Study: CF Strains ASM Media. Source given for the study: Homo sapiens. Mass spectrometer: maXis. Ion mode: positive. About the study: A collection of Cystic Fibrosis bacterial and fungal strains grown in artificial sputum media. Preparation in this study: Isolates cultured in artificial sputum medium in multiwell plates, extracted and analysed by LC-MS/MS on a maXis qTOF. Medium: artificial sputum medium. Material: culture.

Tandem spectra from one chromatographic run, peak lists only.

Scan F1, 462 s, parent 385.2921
97.062[90];
97.097[89];
102.090[89];
138.113[92];
149.011[109];
177.116[85];
179.008[116];
184.067[94];
209.152[111];
224.039[99];
264.261[101];
286.817[130];
311.176[116];
324.330[367];
325.329[92];
351.728[85];
383.252[87];
385.293[999]

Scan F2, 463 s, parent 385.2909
56.894[116];
85.100[133];
125.092[121];
147.042[125];
154.012[106];
174.089[102];
184.229[102];
192.956[104];
205.172[119];
280.885[106];
290.200[99];
307.087[121];
324.327[214];
331.221[112];
369.373[112];
371.183[110];
383.361[135];
385.295[999]

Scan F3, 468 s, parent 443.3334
81.071[120];
102.091[136];
107.033[125];
149.098[141];
165.086[125];
168.104[141];
200.954[120];
202.097[125];
211.031[120];
211.091[125];
221.135[120];
246.115[150];
283.267[120];
283.292[127];
340.321[160];
398.937[127];
441.320[148];
443.333[999]

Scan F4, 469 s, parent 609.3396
184.072[130];
219.206[109];
229.149[123];
236.973[118];
240.141[109];
263.214[181];
264.257[112];
288.235[165];
321.249[144];
341.318[109];
372.163[112];
375.238[125];
397.053[125];
462.332[123];
512.952[109];
513.006[125];
601.258[116];
609.334[999]

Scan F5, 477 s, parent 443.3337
85.086[94];
107.048[84];
142.937[81];
162.129[109];
174.121[75];
182.119[68];
186.030[90];
215.942[66];
227.144[84];
243.133[79];
249.105[65];
259.884[99];
315.162[81];
341.311[70];
399.227[65];
427.219[73];
441.182[73];
443.333[999]

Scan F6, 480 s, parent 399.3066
79.055[120];
99.075[90];
105.070[107];
127.035[109];
129.102[116];
167.100[107];
184.091[114];
208.899[105];
254.293[107];
264.273[112];
313.945[107];
359.254[94];
362.070[94];
366.412[105];
397.233[126];
397.299[94];
397.386[99];
399.307[999]

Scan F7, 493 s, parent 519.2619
86.057[163];
138.048[132];
151.075[106];
159.066[95];
206.136[126];
213.124[119];
240.971[87];
308.119[104];
323.160[95];
338.087[95];
339.283[93];
399.243[89];
419.226[115];
457.468[130];
496.819[97];
517.324[89];
517.401[91];
519.260[999]

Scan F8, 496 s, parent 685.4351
80.942[113];
85.067[113];
252.837[108];
260.172[101];
282.277[96];
329.133[132];
347.253[90];
353.267[999];
354.270[231];
355.265[160];
359.171[92];
417.231[106];
418.247[85];
446.299[90];
495.162[111];
589.316[84];
662.780[90];
669.342[103]

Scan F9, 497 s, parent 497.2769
164.930[111];
165.096[119];
179.116[113];
192.172[142];
207.067[111];
207.093[113];
211.103[119];
250.981[136];
272.233[119];
281.135[130];
293.163[123];
309.267[113];
353.267[125];
379.753[134];
441.212[230];
443.226[125];
495.293[236];
497.276[999]

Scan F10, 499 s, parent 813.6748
104.106[145];
107.969[48];
124.999[44];
146.976[44];
146.993[54];
179.028[48];
184.072[999];
185.075[112];
320.239[48];
340.250[48];
340.885[50];
553.505[50];
572.961[47];
625.320[47];
763.535[44];
797.693[49];
810.611[54];
810.626[44]

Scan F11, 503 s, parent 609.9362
108.087[309];
117.093[743];
157.120[280];
175.133[352];
186.122[434];
233.173[603];
240.916[338];
255.156[492];
277.214[294];
292.215[410];
308.147[294];
309.229[362];
353.265[999];
355.343[304];
389.248[565];
447.279[391];
551.155[425];
607.331[362]

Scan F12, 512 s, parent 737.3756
121.101[105];
157.154[95];
166.087[124];
184.072[488];
185.081[108];
188.108[110];
239.232[120];
268.208[117];
325.269[168];
416.238[97];
442.135[108];
564.519[120];
568.043[117];
570.286[113];
578.390[98];
679.418[999];
680.425[222];
697.476[97]

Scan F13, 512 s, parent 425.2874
113.034[116];
129.055[60];
148.117[77];
157.099[76];
161.131[69];
179.048[79];
184.072[89];
189.008[69];
203.113[65];
258.728[56];
277.213[60];
319.202[56];
326.305[58];
333.142[81];
338.208[69];
367.279[66];
369.110[58];
425.285[999]

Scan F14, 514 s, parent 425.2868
54.927[15];
111.043[13];
124.997[16];
146.972[14];
149.022[13];
176.973[15];
184.069[22];
237.218[14];
243.201[14];
279.052[14];
284.719[12];
289.983[14];
292.296[13];
299.174[14];
327.079[12];
332.217[14];
373.008[15];
425.287[999]

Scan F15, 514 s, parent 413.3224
81.065[73];
91.049[73];
102.054[79];
130.059[95];
153.055[151];
161.138[99];
163.014[95];
163.080[88];
184.074[124];
192.101[75];
245.230[101];
255.130[98];
263.169[118];
264.267[83];
315.165[75];
343.253[73];
411.380[88];
413.321[999]

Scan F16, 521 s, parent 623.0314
264.269[75];
267.941[83];
285.945[87];
351.966[97];
353.957[99];
393.971[161];
411.996[73];
413.976[97];
415.977[117];
416.973[76];
455.985[90];
475.995[128];
477.985[306];
484.779[74];
540.004[762];
558.018[366];
559.027[88];
623.033[999]

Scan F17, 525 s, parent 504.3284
126.127[118];
162.128[133];
163.109[189];
176.125[120];
184.896[115];
190.122[185];
191.151[120];
236.125[193];
249.112[121];
250.108[133];
254.142[211];
332.181[240];
333.190[163];
388.246[130];
392.206[174];
444.303[302];
445.315[157];
504.328[999]

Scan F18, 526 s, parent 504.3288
121.062[96];
163.110[113];
181.122[122];
190.121[266];
208.130[86];
236.127[485];
237.126[91];
254.135[239];
255.142[74];
303.159[78];
305.171[76];
332.179[290];
389.260[93];
392.207[236];
444.306[429];
445.314[144];
502.309[136];
504.329[999]

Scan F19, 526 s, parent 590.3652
133.060[143];
167.118[98];
207.137[105];
216.135[166];
234.150[131];
244.130[174];
262.143[194];
263.146[117];
280.153[249];
281.134[100];
358.194[173];
418.220[224];
474.285[139];
478.235[191];
529.336[112];
530.344[452];
531.350[228];
590.365[999]

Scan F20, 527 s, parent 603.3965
85.062[113];
95.008[126];
219.141[117];
251.133[113];
269.143[181];
270.158[126];
275.154[123];
313.209[267];
313.287[121];
325.211[187];
361.207[159];
387.259[192];
409.270[187];
410.309[124];
417.191[119];
491.271[132];
543.376[419];
603.400[999]

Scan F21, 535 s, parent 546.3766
134.108[144];
181.085[112];
185.072[124];
190.122[135];
199.110[122];
218.112[128];
225.077[282];
245.118[163];
325.089[128];
375.257[115];
387.275[120];
416.242[147];
434.252[264];
435.259[128];
437.223[152];
489.314[129];
544.375[131];
546.373[999]

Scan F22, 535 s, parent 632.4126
211.210[125];
213.106[88];
265.189[110];
269.099[109];
270.087[88];
274.094[105];
290.144[88];
335.191[88];
443.193[90];
461.259[150];
463.225[102];
499.268[105];
506.346[237];
521.282[152];
572.385[315];
576.383[265];
630.399[125];
632.413[999]

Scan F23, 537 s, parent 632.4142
132.092[102];
292.205[102];
301.208[177];
309.149[112];
413.258[102];
424.274[80];
460.266[201];
461.265[116];
463.217[99];
518.264[78];
520.282[137];
524.288[74];
572.394[290];
572.453[78];
573.399[112];
576.387[104];
630.403[143];
632.410[999]

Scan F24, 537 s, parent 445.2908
95.088[115];
97.095[123];
135.041[101];
149.015[96];
149.127[97];
189.155[97];
193.099[110];
243.176[92];
256.259[92];
261.167[112];
330.880[92];
331.212[119];
333.174[135];
389.223[175];
390.223[115];
397.270[97];
443.301[101];
445.286[999]

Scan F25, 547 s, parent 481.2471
93.067[85];
107.091[73];
119.912[96];
128.061[100];
130.068[81];
136.086[88];
177.087[79];
273.071[87];
274.232[75];
276.088[75];
293.086[121];
314.157[72];
367.241[79];
423.210[76];
425.188[170];
426.192[116];
427.215[93];
481.245[999]

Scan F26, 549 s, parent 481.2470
97.103[79];
123.076[74];
131.084[76];
159.076[92];
207.130[81];
221.088[82];
235.046[77];
253.147[81];
255.223[82];
256.266[92];
275.086[85];
308.164[76];
325.146[87];
332.268[109];
391.271[134];
396.194[76];
425.192[177];
481.247[999]

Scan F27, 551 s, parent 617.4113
87.046[420];
158.983[426];
208.115[378];
220.875[378];
239.086[999];
299.140[402];
309.957[390];
314.171[402];
401.281[538];
402.273[372];
445.263[443];
477.988[727];
540.007[703];
546.806[378];
557.398[786];
558.393[396];
594.226[396];
617.406[585]

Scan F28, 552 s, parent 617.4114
111.043[413];
139.124[431];
199.132[389];
207.986[377];
237.098[383];
265.150[407];
269.149[640];
314.964[443];
356.197[377];
372.182[497];
381.299[467];
386.996[413];
477.987[532];
515.327[395];
540.002[999];
557.397[670];
558.402[431];
617.410[557]

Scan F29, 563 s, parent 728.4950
117.088[193];
136.051[120];
157.100[149];
158.110[86];
184.072[999];
186.123[125];
188.118[85];
233.182[133];
244.161[145];
273.181[90];
331.232[82];
345.688[95];
360.255[86];
447.287[97];
627.542[100];
685.432[91];
726.483[86];
728.492[242]

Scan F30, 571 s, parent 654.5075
108.083[139];
133.085[262];
218.159[147];
225.147[125];
256.078[127];
260.128[155];
264.265[342];
311.293[999];
312.296[155];
324.147[131];
350.238[137];
366.164[131];
478.496[135];
538.300[232];
592.386[163];
627.466[314];
628.467[169];
651.404[312]

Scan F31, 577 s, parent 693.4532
151.068[45];
153.086[42];
165.163[41];
189.101[42];
197.078[40];
211.094[85];
321.169[43];
345.223[40];
368.320[72];
437.214[66];
505.353[102];
505.456[44];
506.353[41];
525.203[44];
551.514[52];
691.454[197];
691.525[76];
693.454[999]

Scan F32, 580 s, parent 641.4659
190.155[97];
216.136[250];
234.147[393];
244.131[101];
253.145[90];
262.141[260];
278.137[222];
280.152[999];
280.206[95];
281.158[186];
298.164[639];
335.190[97];
410.288[176];
477.316[444];
478.317[194];
584.389[136];
586.407[165];
639.440[141]

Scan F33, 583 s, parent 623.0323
227.923[101];
262.137[128];
264.264[227];
280.151[155];
287.948[99];
291.934[115];
331.957[155];
351.956[132];
393.968[201];
413.979[140];
415.975[190];
455.984[262];
457.970[105];
475.992[100];
477.989[317];
540.005[752];
558.020[317];
623.033[999]

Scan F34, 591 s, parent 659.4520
124.054[292];
218.876[304];
221.080[304];
232.132[308];
234.121[292];
269.137[284];
292.154[412];
310.164[368];
353.203[356];
379.210[332];
465.334[288];
486.274[552];
487.310[340];
577.457[472];
598.409[560];
599.436[507];
600.440[316];
659.452[999]

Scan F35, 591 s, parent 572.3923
177.088[202];
193.121[134];
202.126[203];
220.131[193];
247.109[184];
248.089[215];
248.126[337];
288.114[149];
331.234[169];
345.167[160];
400.240[163];
413.265[139];
460.268[405];
512.365[229];
513.372[170];
569.585[169];
570.421[156];
572.392[999]

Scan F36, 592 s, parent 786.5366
80.994[125];
117.090[259];
124.998[98];
157.098[139];
175.132[125];
184.072[999];
186.122[233];
215.146[116];
233.170[109];
273.179[110];
434.112[109];
675.610[106];
689.646[193];
782.566[112];
783.564[141];
784.083[109];
784.566[178];
786.527[153]

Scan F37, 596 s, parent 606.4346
175.016[137];
217.118[311];
258.153[401];
276.158[999];
277.165[204];
304.152[173];
305.147[120];
322.163[229];
323.164[156];
336.180[365];
337.187[146];
364.179[123];
433.259[115];
434.291[239];
434.361[142];
435.292[138];
604.412[158];
606.441[346]

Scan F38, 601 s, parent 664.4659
186.122[250];
203.123[331];
261.170[392];
264.267[999];
264.322[243];
265.280[351];
282.278[290];
523.470[760];
524.476[429];
551.329[365];
552.318[246];
607.389[513];
630.619[381];
648.621[263];
660.465[358];
661.458[797];
661.518[388];
662.530[304]

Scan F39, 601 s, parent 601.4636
89.948[116];
93.069[92];
159.116[116];
191.099[96];
205.112[83];
255.172[90];
260.163[84];
284.827[116];
286.221[83];
304.157[86];
387.231[90];
421.255[152];
440.214[81];
441.291[90];
473.314[81];
545.352[96];
599.651[92];
601.464[999]

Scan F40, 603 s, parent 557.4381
119.840[31];
129.050[37];
132.094[33];
177.082[37];
179.188[36];
185.080[41];
213.092[46];
215.072[32];
246.192[42];
282.273[36];
288.202[37];
312.320[34];
363.168[32];
389.833[33];
409.190[35];
474.179[36];
514.357[46];
557.438[999]

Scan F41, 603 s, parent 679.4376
87.046[121];
100.079[118];
117.090[186];
237.080[143];
239.090[409];
239.191[113];
255.080[116];
257.108[132];
258.106[205];
291.220[115];
381.351[105];
495.238[115];
567.312[109];
568.314[148];
607.384[142];
619.427[186];
677.416[384];
679.439[999]

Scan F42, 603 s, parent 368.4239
95.086[108];
97.069[108];
121.083[109];
127.151[78];
161.068[66];
170.151[68];
174.969[81];
183.180[64];
184.075[68];
197.081[57];
211.080[71];
240.234[61];
284.297[93];
296.290[72];
324.324[187];
354.148[68];
366.371[74];
368.423[999]

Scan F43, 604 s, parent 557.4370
107.091[74];
117.077[65];
135.111[73];
151.073[59];
204.190[58];
230.213[62];
231.108[90];
283.258[63];
285.253[82];
313.744[59];
387.176[74];
388.382[75];
389.252[71];
391.357[62];
457.279[59];
462.165[77];
536.156[65];
557.438[999]

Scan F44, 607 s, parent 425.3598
125.071[29];
137.087[30];
142.125[24];
153.169[20];
158.109[25];
161.103[32];
184.118[26];
205.172[29];
255.150[22];
256.307[29];
357.143[22];
357.790[22];
361.783[21];
367.828[22];
394.672[31];
420.242[29];
421.004[21];
425.360[999]

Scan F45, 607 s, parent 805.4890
117.088[202];
175.132[370];
184.072[668];
186.121[132];
264.267[146];
365.196[159];
415.175[999];
416.179[329];
471.235[944];
472.237[327];
527.300[968];
528.302[228];
563.222[240];
564.227[240];
581.232[269];
619.297[135];
675.350[238];
732.433[267]

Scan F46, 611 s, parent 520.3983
149.093[307];
190.120[251];
190.901[123];
191.106[389];
192.109[166];
193.116[118];
208.069[166];
219.104[120];
232.130[286];
236.127[120];
238.908[117];
250.142[999];
251.141[268];
251.899[129];
278.138[294];
296.149[157];
297.158[154];
520.399[754]

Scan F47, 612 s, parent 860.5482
99.079[160];
179.857[114];
242.293[197];
247.144[106];
268.006[143];
283.018[108];
292.153[114];
294.138[122];
305.976[106];
337.334[131];
360.168[127];
459.246[104];
461.135[135];
617.569[108];
692.436[158];
695.461[110];
858.531[326];
860.547[999]

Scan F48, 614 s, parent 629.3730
194.078[142];
225.081[138];
239.052[127];
257.061[121];
271.109[153];
275.279[123];
288.196[110];
305.131[145];
373.168[125];
516.347[127];
544.341[168];
545.370[112];
545.406[117];
571.519[127];
583.443[127];
626.558[153];
627.432[119];
629.366[999]

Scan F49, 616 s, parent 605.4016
167.105[131];
225.075[159];
283.153[130];
308.152[165];
320.847[130];
381.150[264];
415.231[133];
489.318[130];
490.309[156];
491.323[200];
493.281[142];
495.263[516];
496.270[175];
545.384[130];
547.394[201];
602.435[521];
603.427[385];
605.403[999]

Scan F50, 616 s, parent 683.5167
135.120[115];
234.141[121];
244.136[153];
246.142[123];
251.088[230];
262.143[312];
272.123[111];
280.152[112];
290.136[225];
306.129[178];
308.147[999];
309.147[164];
325.168[105];
364.210[112];
382.217[110];
519.363[157];
626.426[157];
680.475[121]

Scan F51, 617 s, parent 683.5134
217.126[138];
224.098[160];
244.130[216];
251.089[140];
262.144[231];
272.128[140];
288.119[130];
290.133[297];
305.180[180];
306.135[260];
307.129[124];
308.146[999];
309.152[285];
362.194[109];
519.362[241];
626.431[125];
627.431[159];
628.444[131]

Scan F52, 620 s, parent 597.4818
190.123[165];
192.136[186];
199.123[169];
218.114[194];
220.099[211];
225.073[177];
236.130[233];
262.101[407];
264.123[999];
265.126[152];
280.113[155];
282.132[199];
282.179[127];
285.286[123];
312.327[122];
338.202[152];
371.161[128];
488.295[235]

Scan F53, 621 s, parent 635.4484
153.056[130];
197.114[128];
233.230[147];
255.152[136];
264.269[308];
283.281[132];
311.217[128];
344.764[122];
353.209[126];
363.167[122];
464.994[124];
497.279[159];
521.309[206];
523.338[221];
524.330[140];
633.427[528];
633.914[122];
635.452[999]

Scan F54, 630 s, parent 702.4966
87.044[415];
117.090[466];
157.118[563];
175.126[353];
177.119[451];
184.070[733];
186.119[348];
206.142[420];
215.172[333];
233.175[615];
235.158[430];
243.148[374];
273.198[364];
351.724[343];
605.565[609];
624.483[338];
700.450[600];
702.506[999]

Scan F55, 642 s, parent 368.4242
97.097[108];
106.065[108];
124.997[96];
147.056[129];
156.113[102];
166.155[73];
183.185[127];
186.016[81];
233.287[129];
265.243[85];
274.228[144];
285.149[104];
318.981[83];
324.326[100];
366.277[87];
366.323[85];
366.372[106];
368.421[999]

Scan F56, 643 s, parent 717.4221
264.267[503];
265.272[223];
267.086[237];
403.310[231];
416.298[275];
497.274[697];
518.484[207];
519.486[261];
577.526[207];
578.526[240];
605.544[220];
669.400[999];
670.408[620];
671.403[234];
687.411[332];
702.404[757];
703.402[626];
717.422[335]

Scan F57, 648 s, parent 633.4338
46.036[154];
151.070[124];
213.123[124];
241.073[120];
242.068[160];
253.267[143];
264.271[453];
409.172[122];
411.208[124];
432.746[120];
521.302[253];
522.303[196];
573.375[120];
578.364[124];
626.105[122];
631.269[148];
631.403[377];
633.435[999]

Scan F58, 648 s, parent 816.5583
89.059[154];
115.074[407];
125.055[159];
184.074[145];
252.265[152];
281.095[193];
283.113[260];
293.171[175];
294.175[186];
490.334[177];
563.394[173];
646.605[147];
700.480[161];
756.547[161];
758.529[221];
814.540[196];
815.020[357];
816.560[999]

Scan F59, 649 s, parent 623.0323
175.066[243];
264.269[289];
287.945[321];
349.964[225];
393.963[403];
415.972[470];
455.986[397];
475.982[266];
477.992[210];
478.995[204];
540.006[976];
558.016[356];
602.012[286];
619.447[204];
620.367[280];
620.611[348];
621.420[231];
623.037[999]

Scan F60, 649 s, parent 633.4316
130.157[168];
156.034[123];
169.082[170];
233.913[146];
251.120[144];
252.267[164];
264.265[273];
364.202[123];
405.238[161];
476.544[123];
521.299[211];
522.304[168];
523.323[730];
564.465[129];
631.059[159];
631.408[248];
631.494[151];
633.435[999]

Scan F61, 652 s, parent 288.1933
118.061[91];
146.061[127];
147.064[190];
165.926[108];
174.048[97];
175.061[999];
175.090[130];
176.064[237];
177.077[97];
186.052[227];
187.055[133];
188.070[460];
189.071[185];
228.090[100];
242.250[105];
286.177[129];
286.300[99];
288.192[797]

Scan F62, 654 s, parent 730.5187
68.926[100];
184.071[200];
185.087[99];
203.116[103];
228.082[168];
297.085[130];
336.385[119];
340.216[136];
369.223[114];
589.503[196];
591.540[207];
617.405[103];
618.382[139];
674.467[220];
675.480[150];
711.663[100];
728.507[265];
730.524[999]

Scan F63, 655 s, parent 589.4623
94.073[133];
117.096[129];
131.072[126];
153.051[124];
163.108[182];
178.898[152];
230.171[111];
241.165[109];
264.260[109];
283.277[126];
302.129[116];
303.048[109];
313.266[122];
361.174[124];
447.299[118];
477.240[120];
533.284[120];
587.544[999]

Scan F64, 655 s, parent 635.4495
102.062[157];
106.083[130];
250.255[125];
263.240[148];
264.266[356];
265.265[340];
280.269[137];
282.284[182];
313.181[351];
329.158[144];
371.983[125];
409.174[135];
521.312[276];
523.318[570];
553.392[235];
633.431[805];
633.620[192];
635.448[999]

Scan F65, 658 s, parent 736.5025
162.978[191];
164.005[168];
184.072[999];
193.088[174];
221.084[319];
239.090[615];
257.108[296];
258.108[171];
313.083[168];
421.457[177];
449.205[191];
623.371[353];
673.586[174];
676.478[276];
679.440[216];
733.483[421];
734.483[561];
736.500[703]

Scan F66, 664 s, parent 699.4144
87.047[94];
99.083[85];
102.949[65];
115.076[75];
142.913[88];
216.919[83];
262.167[73];
318.229[76];
359.031[65];
392.243[78];
463.196[67];
480.284[67];
537.471[72];
638.558[66];
678.440[67];
696.668[80];
697.623[81];
699.414[999]

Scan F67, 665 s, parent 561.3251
82.945[98];
107.085[112];
139.105[100];
158.960[101];
196.097[111];
211.259[96];
244.092[103];
282.276[194];
285.807[112];
310.317[275];
327.334[194];
329.187[122];
349.008[98];
449.294[103];
515.324[133];
559.379[453];
559.520[999];
561.323[568]

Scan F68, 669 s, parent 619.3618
90.978[151];
103.033[168];
202.150[171];
264.261[369];
311.936[151];
331.969[158];
351.957[151];
391.962[304];
393.968[321];
415.982[276];
455.990[334];
540.007[999];
558.019[151];
559.030[218];
602.039[153];
616.579[233];
617.428[166];
619.357[281]

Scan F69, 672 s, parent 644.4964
126.095[323];
137.061[248];
177.114[378];
183.059[269];
209.154[285];
211.057[999];
213.076[621];
252.056[306];
264.260[311];
275.156[264];
332.810[252];
343.207[348];
344.236[269];
363.223[248];
423.199[315];
475.306[470];
535.327[382];
644.490[353]

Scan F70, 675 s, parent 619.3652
182.895[287];
190.904[276];
202.974[222];
257.147[280];
285.817[234];
307.947[222];
415.968[459];
457.978[245];
482.770[237];
488.334[249];
490.334[230];
540.003[999];
558.081[230];
559.011[325];
574.381[241];
616.498[299];
616.575[456];
619.363[915]

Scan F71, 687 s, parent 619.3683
158.970[352];
175.029[333];
175.951[328];
311.948[285];
376.788[299];
388.845[376];
415.980[290];
438.868[352];
475.992[304];
477.983[285];
516.325[280];
540.009[999];
540.996[323];
553.356[285];
558.014[348];
561.339[348];
616.617[323];
619.363[941]

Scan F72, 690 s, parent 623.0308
147.949[237];
343.370[237];
413.972[298];
415.972[221];
455.982[317];
475.998[218];
477.988[442];
495.267[525];
496.261[240];
540.005[628];
551.317[439];
552.331[259];
558.016[522];
562.421[230];
607.390[534];
619.371[291];
619.627[317];
623.028[999]

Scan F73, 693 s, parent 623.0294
125.990[231];
154.066[227];
187.031[227];
243.011[220];
255.022[227];
264.269[210];
269.931[203];
312.962[203];
393.967[417];
413.975[317];
415.978[224];
421.419[241];
477.985[403];
540.002[985];
558.016[314];
619.356[582];
620.377[310];
623.038[999]

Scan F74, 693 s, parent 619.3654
140.096[281];
186.122[281];
216.915[276];
264.262[404];
306.254[333];
312.934[271];
345.218[290];
395.979[309];
408.152[271];
455.981[400];
464.895[285];
477.988[404];
485.368[347];
540.003[890];
558.024[357];
616.593[352];
617.573[271];
619.368[999]
